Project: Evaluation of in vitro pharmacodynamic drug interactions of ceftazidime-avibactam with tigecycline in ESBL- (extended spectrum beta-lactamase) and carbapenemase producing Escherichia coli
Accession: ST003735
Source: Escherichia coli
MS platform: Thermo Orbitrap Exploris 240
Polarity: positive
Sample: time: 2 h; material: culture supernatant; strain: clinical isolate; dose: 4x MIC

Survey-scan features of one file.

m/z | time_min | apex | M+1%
246.183 | 2.48 | 4.6e6 | -
87.100 | 2.48 | 1.2e6 | -
323.139 | 2.48 | 1.1e6 | -
537.375 | 2.48 | 7.9e5 | -
245.179 | 2.50 | 4.8e6 | -
245.194 | 2.50 | 4.6e6 | -
376.223 | 2.50 | 3.4e6 | 25
120.081 | 2.50 | 1.7e6 | -
245.175 | 2.50 | 1.6e6 | -
153.102 | 2.50 | 6.9e5 | -
331.242 | 2.51 | 1.7e6 | -
358.208 | 2.51 | 1.5e6 | -
229.147 | 2.51 | 9.0e5 | -
562.380 | 2.51 | 8.2e5 | -
118.122 | 2.53 | 1.9e6 | -
245.239 | 2.53 | 1.1e6 | -
228.142 | 2.53 | 6.5e5 | -
392.192 | 2.54 | 1.8e6 | 22
89.042 | 2.54 | 9.2e5 | -
477.247 | 2.54 | 8.4e5 | -
575.420 | 2.54 | 6.2e5 | -
590.354 | 2.54 | 6.1e5 | 40
877.574 | 2.54 | 6.0e5 | -
657.454 | 2.56 | 2.0e6 | -
558.386 | 2.56 | 1.8e6 | -
580.382 | 2.56 | 1.1e6 | 22
435.258 | 2.56 | 7.4e5 | -
268.129 | 2.57 | 3.7e6 | -
566.365 | 2.57 | 1.2e6 | 35
741.494 | 2.57 | 1.0e6 | -
258.144 | 2.57 | 9.8e5 | -
641.422 | 2.57 | 8.6e5 | -
461.273 | 2.59 | 1.4e6 | -
231.162 | 2.59 | 1.2e6 | -
468.245 | 2.59 | 1.1e6 | 36
227.139 | 2.60 | 3.6e6 | -
251.141 | 2.60 | 2.0e6 | -
245.196 | 2.60 | 1.7e6 | -
574.417 | 2.60 | 1.4e6 | -
306.108 | 2.60 | 1.1e6 | 34
94.065 | 2.60 | 9.3e5 | -
245.135 | 2.60 | 8.1e5 | -
441.298 | 2.62 | 2.6e6 | -
328.209 | 2.62 | 1.2e6 | -
767.509 | 2.62 | 1.1e6 | -
288.098 | 2.62 | 7.5e5 | -
498.328 | 2.62 | 6.4e5 | -
740.490 | 2.63 | 2.0e6 | -
715.422 | 2.63 | 1.3e6 | 40
186.102 | 2.63 | 7.3e5 | -
62.788 | 2.63 | 6.1e5 | -
252.147 | 2.65 | 3.6e6 | -
366.179 | 2.65 | 1.1e6 | -
570.349 | 2.65 | 6.9e5 | -
766.506 | 2.67 | 3.2e6 | -
183.113 | 2.67 | 1.8e6 | -
328.212 | 2.67 | 1.6e6 | -
385.280 | 2.67 | 1.3e6 | 20
644.441 | 2.67 | 1.1e6 | -
677.420 | 2.67 | 6.9e5 | -
578.365 | 2.68 | 3.9e6 | 34
287.160 | 2.68 | 3.0e6 | 18
259.111 | 2.70 | 1.2e6 | -
169.133 | 2.70 | 1.0e6 | -
229.118 | 2.71 | 6.9e6 | 12
293.113 | 2.71 | 3.6e6 | 16
457.229 | 2.71 | 3.2e6 | 25
197.128 | 2.71 | 2.0e6 | -
405.165 | 2.71 | 9.7e5 | -
659.433 | 2.71 | 6.3e5 | -
643.438 | 2.73 | 2.9e6 | -
556.370 | 2.73 | 2.7e6 | -
329.220 | 2.73 | 2.3e6 | -
229.148 | 2.73 | 1.0e6 | -
576.313 | 2.73 | 6.8e5 | -
115.086 | 2.73 | 6.3e5 | -
132.102 | 2.74 | 6.4e6 | -
231.179 | 2.74 | 8.7e5 | -
263.102 | 2.74 | 7.3e5 | -
653.385 | 2.74 | 6.7e5 | -
121.076 | 2.74 | 6.2e5 | -
798.459 | 2.74 | 5.8e5 | 38
326.171 | 2.76 | 2.1e6 | 17
521.224 | 2.76 | 1.4e6 | 26
180.149 | 2.76 | 8.9e5 | -
81.033 | 2.76 | 7.3e5 | -
166.072 | 2.78 | 1.4e6 | -
627.370 | 2.78 | 6.7e5 | -
369.165 | 2.79 | 6.6e6 | 19
245.149 | 2.79 | 1.5e6 | 22
254.117 | 2.79 | 1.1e6 | -
228.417 | 2.79 | 8.0e5 | -
687.410 | 2.79 | 6.3e5 | -
61.040 | 2.81 | 2.1e6 | -
578.318 | 2.81 | 8.9e5 | 42
594.385 | 2.81 | 7.2e5 | -
124.039 | 2.82 | 1.8e6 | -
325.175 | 2.82 | 1.6e6 | -
280.167 | 2.82 | 8.3e5 | -
360.195 | 2.84 | 5.3e6 | 19
70.065 | 2.84 | 4.1e6 | -
120.081 | 2.84 | 2.0e6 | -
229.160 | 2.84 | 1.5e6 | -
539.318 | 2.84 | 1.1e6 | -
647.327 | 2.84 | 6.8e5 | 66
229.147 | 2.85 | 1.2e6 | -
749.407 | 2.85 | 1.1e6 | 51
156.113 | 2.87 | 1.1e6 | -
288.098 | 2.87 | 9.3e5 | -
62.788 | 2.87 | 6.1e5 | -
251.157 | 2.88 | 2.3e6 | -
558.328 | 2.88 | 2.2e6 | 34
306.108 | 2.88 | 2.1e6 | 21
247.119 | 2.88 | 2.0e6 | -
554.318 | 2.88 | 6.5e5 | -
251.142 | 2.90 | 2.0e6 | -
231.162 | 2.90 | 1.6e6 | -
251.161 | 2.90 | 1.0e6 | -
272.139 | 2.90 | 6.8e5 | -
251.205 | 2.90 | 6.3e5 | -
251.143 | 2.92 | 1.8e6 | -
701.407 | 2.92 | 1.4e6 | 35
378.213 | 2.92 | 1.1e6 | -
164.070 | 2.93 | 7.6e5 | -
251.142 | 2.95 | 2.3e6 | -
721.387 | 2.95 | 1.6e6 | 53
229.148 | 2.95 | 1.2e6 | -
721.448 | 2.95 | 8.2e5 | -
265.145 | 2.95 | 7.0e5 | -
114.066 | 2.96 | 3.2e6 | -
741.428 | 2.96 | 9.9e5 | 57
699.391 | 2.96 | 8.9e5 | 52
493.227 | 2.96 | 6.3e5 | -
388.207 | 2.96 | 5.8e5 | -
240.102 | 2.98 | 7.0e6 | 19
408.249 | 2.98 | 6.4e6 | 25
350.207 | 2.98 | 5.6e6 | 20
118.086 | 2.98 | 3.1e6 | -
644.375 | 2.98 | 2.1e6 | 44
735.391 | 2.98 | 1.0e6 | 36
245.128 | 2.99 | 1.3e6 | 13
231.158 | 2.99 | 1.1e6 | -
362.211 | 2.99 | 9.1e5 | -
513.267 | 2.99 | 8.5e5 | 31
206.117 | 2.99 | 8.2e5 | -
635.412 | 2.99 | 7.0e5 | -
219.113 | 2.99 | 6.1e5 | -
554.281 | 2.99 | 6.0e5 | -
261.090 | 3.01 | 4.1e6 | 11
580.370 | 3.01 | 9.6e5 | 57
266.151 | 3.01 | 6.4e5 | -
120.081 | 3.02 | 3.1e6 | 11
445.302 | 3.02 | 2.4e6 | 22
85.076 | 3.02 | 1.4e6 | -
521.173 | 3.02 | 9.9e5 | 19
209.128 | 3.02 | 8.4e5 | -
219.149 | 3.02 | 8.0e5 | -
358.143 | 3.02 | 6.7e5 | -
416.215 | 3.04 | 8.1e5 | -
658.379 | 3.04 | 6.7e5 | 45
285.134 | 3.05 | 4.2e6 | 16
622.380 | 3.05 | 1.9e6 | 34
607.380 | 3.05 | 9.5e5 | 40
265.162 | 3.05 | 7.6e5 | -
624.396 | 3.05 | 7.4e5 | -
719.433 | 3.05 | 5.9e5 | -
525.270 | 3.07 | 2.6e6 | 35
235.144 | 3.07 | 8.4e5 | -
189.102 | 3.07 | 7.8e5 | -
229.164 | 3.07 | 7.1e5 | -
104.053 | 3.07 | 6.3e5 | -
287.171 | 3.12 | 4.0e6 | 16
396.195 | 3.12 | 1.8e6 | 22
342.213 | 3.13 | 1.7e6 | 15
429.282 | 3.13 | 1.2e6 | 26
556.333 | 3.13 | 1.1e6 | -
227.125 | 3.13 | 8.9e5 | -
273.144 | 3.16 | 7.4e5 | -
362.244 | 3.16 | 6.2e5 | -
319.205 | 3.16 | 5.9e5 | -
231.162 | 3.18 | 1.6e6 | -
415.255 | 3.19 | 1.7e6 | -
357.165 | 3.22 | 1.4e6 | 22
619.344 | 3.22 | 9.1e5 | -
487.312 | 3.24 | 1.2e6 | -
173.128 | 3.24 | 7.5e5 | -
118.086 | 3.26 | 3.0e6 | -
120.081 | 3.26 | 1.5e6 | -
229.147 | 3.27 | 1.4e6 | -
185.128 | 3.27 | 1.4e6 | 14
313.154 | 3.27 | 1.1e6 | 24
229.149 | 3.29 | 1.3e6 | -
293.647 | 3.29 | 1.2e6 | -
175.086 | 3.29 | 6.0e5 | -
229.162 | 3.30 | 1.6e6 | -
227.175 | 3.30 | 1.1e6 | 20
641.422 | 3.30 | 8.7e5 | 42
556.370 | 3.32 | 3.1e6 | 35
305.149 | 3.32 | 2.7e6 | 16
249.090 | 3.32 | 1.3e6 | 11
586.286 | 3.32 | 1.2e6 | -
305.116 | 3.32 | 6.1e5 | -
346.233 | 3.33 | 1.7e6 | -
266.044 | 3.36 | 7.9e5 | -
186.087 | 3.38 | 4.2e6 | 9
417.216 | 3.38 | 1.3e6 | 24
413.275 | 3.41 | 3.0e6 | -
445.302 | 3.41 | 1.2e6 | -
724.353 | 3.41 | 7.3e5 | 39
231.134 | 3.41 | 5.9e5 | -
213.160 | 3.43 | 3.1e6 | -
643.438 | 3.43 | 2.6e6 | 40
726.369 | 3.43 | 1.8e6 | 34
297.126 | 3.44 | 6.6e6 | 19
403.150 | 3.44 | 4.4e6 | 23
578.354 | 3.44 | 1.8e6 | 32
460.263 | 3.44 | 8.4e5 | -
584.322 | 3.44 | 6.3e5 | 51
414.279 | 3.46 | 8.7e5 | -
87.100 | 3.46 | 6.6e5 | -
633.312 | 3.47 | 1.5e6 | 35
231.179 | 3.49 | 3.6e6 | -
359.160 | 3.49 | 1.3e6 | 31
316.210 | 3.50 | 6.6e5 | -
437.369 | 3.52 | 2.3e6 | 26
298.212 | 3.52 | 6.6e5 | -
534.422 | 3.52 | 6.3e5 | -
619.474 | 3.52 | 6.2e5 | -
171.149 | 3.54 | 4.3e6 | -
400.263 | 3.54 | 9.5e5 | -
105.104 | 3.54 | 7.9e5 | -
281.099 | 3.55 | 1.2e6 | -
259.165 | 3.55 | 1.1e6 | -
317.220 | 3.55 | 9.0e5 | -
653.420 | 3.55 | 8.8e5 | -
231.162 | 3.57 | 5.1e6 | -
245.128 | 3.57 | 1.2e6 | -
364.186 | 3.57 | 1.0e6 | -
542.390 | 3.57 | 7.9e5 | -
647.433 | 3.57 | 5.7e5 | -
550.334 | 3.58 | 3.7e6 | 32
302.207 | 3.58 | 2.4e6 | 19
231.186 | 3.58 | 1.1e6 | -
497.242 | 3.58 | 1.0e6 | 31
70.065 | 3.60 | 4.5e6 | -
231.216 | 3.60 | 1.6e6 | -
229.097 | 3.60 | 1.2e6 | -
570.302 | 3.60 | 9.4e5 | 36
231.188 | 3.60 | 7.2e5 | -
617.422 | 3.60 | 6.8e5 | -
231.077 | 3.60 | 6.0e5 | -
399.260 | 3.61 | 4.6e6 | -
233.174 | 3.61 | 4.1e6 | -
651.406 | 3.61 | 2.7e6 | 33
231.182 | 3.61 | 1.7e6 | -
532.370 | 3.61 | 1.6e6 | -
121.065 | 3.61 | 1.6e6 | -
236.116 | 3.61 | 1.2e6 | -
231.154 | 3.61 | 1.1e6 | -
104.070 | 3.61 | 1.0e6 | -
138.091 | 3.61 | 6.2e5 | -
338.204 | 3.63 | 2.0e6 | -
219.149 | 3.63 | 1.3e6 | -
374.147 | 3.63 | 8.1e5 | -
231.162 | 3.64 | 6.4e6 | -
566.354 | 3.64 | 4.3e6 | 34
72.079 | 3.64 | 3.8e6 | -
247.144 | 3.64 | 2.4e6 | -
564.338 | 3.64 | 2.1e6 | 30
482.297 | 3.64 | 1.4e6 | 31
231.178 | 3.66 | 7.5e6 | 11
231.158 | 3.66 | 1.8e6 | -
557.401 | 3.66 | 1.6e6 | -
354.179 | 3.66 | 1.5e6 | -
629.422 | 3.66 | 1.3e6 | 37
585.407 | 3.66 | 1.2e6 | -
87.100 | 3.66 | 1.2e6 | -
272.197 | 3.66 | 8.0e5 | -
605.376 | 3.66 | 6.6e5 | -
577.370 | 3.66 | 6.3e5 | -
598.323 | 3.66 | 5.8e5 | 53
459.260 | 3.68 | 3.4e6 | -
270.200 | 3.68 | 2.0e6 | -
279.133 | 3.68 | 1.3e6 | -
548.365 | 3.68 | 1.1e6 | 46
358.173 | 3.68 | 8.5e5 | -
67.548 | 3.68 | 5.8e5 | -
185.165 | 3.69 | 4.5e6 | -
270.182 | 3.69 | 2.6e6 | -
238.137 | 3.69 | 1.9e6 | -
461.333 | 3.69 | 1.1e6 | -
270.131 | 3.69 | 6.1e5 | -
270.254 | 3.69 | 5.8e5 | -
232.167 | 3.71 | 7.0e6 | 9
271.189 | 3.71 | 4.2e6 | 12
112.087 | 3.72 | 3.7e6 | -
461.242 | 3.72 | 3.2e6 | 22
200.128 | 3.72 | 1.1e6 | -
234.178 | 3.72 | 7.4e5 | -
228.418 | 3.74 | 9.4e5 | -
73.084 | 3.74 | 9.1e5 | -
562.380 | 3.74 | 8.3e5 | -
522.337 | 3.74 | 6.2e5 | -
665.338 | 3.74 | 6.0e5 | -
186.168 | 3.74 | 5.9e5 | -
120.081 | 3.75 | 1.7e6 | -
86.095 | 3.75 | 1.3e6 | -
231.176 | 3.77 | 7.4e6 | -
491.286 | 3.77 | 6.9e6 | 31
342.250 | 3.78 | 1.7e6 | -
231.120 | 3.78 | 1.5e6 | -
723.391 | 3.78 | 1.2e6 | 56
639.419 | 3.78 | 1.1e6 | -
231.160 | 3.80 | 2.0e6 | -
560.328 | 3.80 | 7.6e5 | -
435.176 | 3.81 | 6.3e5 | -
494.232 | 3.81 | 6.0e5 | -
259.129 | 3.83 | 7.5e5 | -
385.244 | 3.85 | 3.8e6 | 22
627.406 | 3.85 | 1.3e6 | -
231.121 | 3.85 | 1.3e6 | -
241.154 | 3.85 | 9.7e5 | -
352.163 | 3.85 | 7.7e5 | -
221.092 | 3.86 | 5.2e6 | 18
493.229 | 3.86 | 2.0e6 | -
196.097 | 3.88 | 6.3e5 | -
542.354 | 3.89 | 2.1e6 | -
120.081 | 3.89 | 1.9e6 | 17
271.176 | 3.89 | 1.5e6 | -
333.334 | 3.91 | 1.1e6 | -
160.133 | 3.92 | 3.4e6 | -
380.218 | 3.92 | 8.4e5 | -
72.081 | 3.94 | 5.4e6 | -
131.118 | 3.95 | 3.1e6 | 9
221.103 | 3.95 | 9.7e5 | -
779.512 | 3.95 | 8.8e5 | 47
548.284 | 3.95 | 8.3e5 | -
639.405 | 3.95 | 7.6e5 | 39
270.184 | 3.95 | 6.5e5 | -
426.202 | 3.98 | 1.8e6 | 34
454.266 | 4.03 | 8.6e5 | -
348.195 | 4.04 | 1.2e6 | 18
431.229 | 4.04 | 5.9e5 | 26
120.081 | 4.06 | 3.0e6 | -
738.475 | 4.06 | 2.7e6 | 41
576.341 | 4.06 | 1.3e6 | 38
132.065 | 4.08 | 2.4e6 | -
532.310 | 4.08 | 1.2e6 | -
752.509 | 4.08 | 6.6e5 | -
127.123 | 4.09 | 6.4e5 | -
442.266 | 4.11 | 1.6e6 | -
229.246 | 4.11 | 7.3e5 | -
244.192 | 4.12 | 5.7e5 | -
295.176 | 4.14 | 3.4e6 | -
229.109 | 4.14 | 1.6e6 | -
229.202 | 4.15 | 2.3e6 | -
355.150 | 4.15 | 2.2e6 | -
414.234 | 4.15 | 5.8e5 | -
72.081 | 4.17 | 3.8e6 | -
339.166 | 4.17 | 3.7e6 | 18
596.328 | 4.17 | 7.5e5 | -
591.352 | 4.17 | 7.3e5 | -
392.192 | 4.17 | 7.2e5 | -
84.081 | 4.17 | 7.0e5 | -
477.281 | 4.17 | 6.2e5 | -
229.144 | 4.18 | 5.5e6 | 11
751.506 | 4.18 | 1.5e6 | -
242.194 | 4.18 | 7.3e5 | -
412.211 | 4.18 | 6.4e5 | -
273.155 | 4.18 | 5.8e5 | -
635.411 | 4.20 | 4.8e6 | 38
229.143 | 4.20 | 2.5e6 | 25
267.161 | 4.20 | 8.4e5 | -
229.168 | 4.21 | 1.7e6 | -
432.189 | 4.21 | 1.2e6 | -
242.178 | 4.21 | 7.2e5 | -
583.391 | 4.23 | 1.6e6 | 34
583.296 | 4.23 | 1.3e6 | 48
416.215 | 4.23 | 1.2e6 | -
656.364 | 4.23 | 1.1e6 | 41
564.339 | 4.23 | 7.3e5 | -
229.201 | 4.24 | 3.8e6 | 12
311.160 | 4.24 | 1.2e6 | -
74.071 | 4.26 | 5.1e6 | -
467.297 | 4.26 | 1.0e6 | -
102.055 | 4.26 | 7.9e5 | -
479.284 | 4.26 | 6.7e5 | -
561.300 | 4.26 | 6.6e5 | -
251.136 | 4.28 | 2.2e6 | -
543.360 | 4.28 | 1.2e6 | -
554.354 | 4.28 | 1.0e6 | 28
213.159 | 4.28 | 9.0e5 | -
587.386 | 4.29 | 1.5e6 | 25
530.354 | 4.31 | 2.0e6 | -
669.396 | 4.31 | 1.3e6 | -
558.313 | 4.31 | 6.4e5 | -
539.318 | 4.32 | 6.8e6 | 36
229.106 | 4.32 | 3.9e6 | -
183.149 | 4.32 | 2.2e6 | -
229.173 | 4.32 | 2.0e6 | -
